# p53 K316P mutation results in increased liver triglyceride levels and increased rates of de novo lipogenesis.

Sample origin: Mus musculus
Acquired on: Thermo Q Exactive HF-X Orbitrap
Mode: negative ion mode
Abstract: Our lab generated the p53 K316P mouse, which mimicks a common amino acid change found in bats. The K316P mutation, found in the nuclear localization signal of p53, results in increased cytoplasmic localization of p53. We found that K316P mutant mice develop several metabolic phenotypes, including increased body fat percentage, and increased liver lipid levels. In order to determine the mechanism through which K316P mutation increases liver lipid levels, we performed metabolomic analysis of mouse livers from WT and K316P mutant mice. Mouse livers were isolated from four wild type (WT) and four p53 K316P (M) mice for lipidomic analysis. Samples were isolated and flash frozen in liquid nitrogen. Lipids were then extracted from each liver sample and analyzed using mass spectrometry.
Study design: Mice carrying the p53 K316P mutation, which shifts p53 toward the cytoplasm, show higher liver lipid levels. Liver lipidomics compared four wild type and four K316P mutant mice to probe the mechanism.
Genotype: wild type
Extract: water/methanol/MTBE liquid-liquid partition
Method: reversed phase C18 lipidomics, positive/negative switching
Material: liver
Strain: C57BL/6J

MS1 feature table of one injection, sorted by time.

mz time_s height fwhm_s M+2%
268.9856 481 1.1e5 7 -
551.0343 481 1.0e5 14 -
428.9978 481 1.0e5 17 -
232.9842 481 9.9e4 16 -
827.4643 483 2.5e5 8 -
905.4768 483 1.9e5 8 -
868.4218 483 1.6e5 7 -
869.4260 483 1.5e5 7 -
558.4620 483 1.4e5 10 -
587.0146 483 1.2e5 11 -
336.9910 483 1.2e5 36 -
382.9951 483 1.2e5 14 -
400.9850 483 1.1e5 13 -
762.5093 484 1.2e6 8 -
837.4898 484 7.0e5 8 -
776.5004 484 2.6e5 9 -
804.5207 484 2.2e5 13 -
391.0011 484 1.7e5 28 -
492.9911 484 1.5e5 35 -
246.9998 484 1.4e5 12 -
449.0046 484 1.2e5 16 -
418.9944 484 1.2e5 28 -
435.0240 484 1.1e5 25 -
758.4775 486 6.6e5 20 -
876.4814 486 5.0e5 13 -
862.5878 486 2.8e5 16 -
767.4665 486 2.6e5 13 -
862.5214 487 1.9e5 9 -
498.0427 487 1.3e5 13 -
374.9883 487 1.2e5 30 -
302.2228 489 2.0e5 24 -
350.9885 489 1.2e5 7 -
348.9911 489 1.1e5 17 -
280.9850 489 1.0e5 9 -
808.4937 490 9.7e5 9 -
616.4623 490 7.6e5 10 -
905.5201 490 4.8e5 10 -
940.5338 490 3.5e5 13 -
901.5455 490 2.5e5 10 -
372.9905 490 1.1e5 22 -
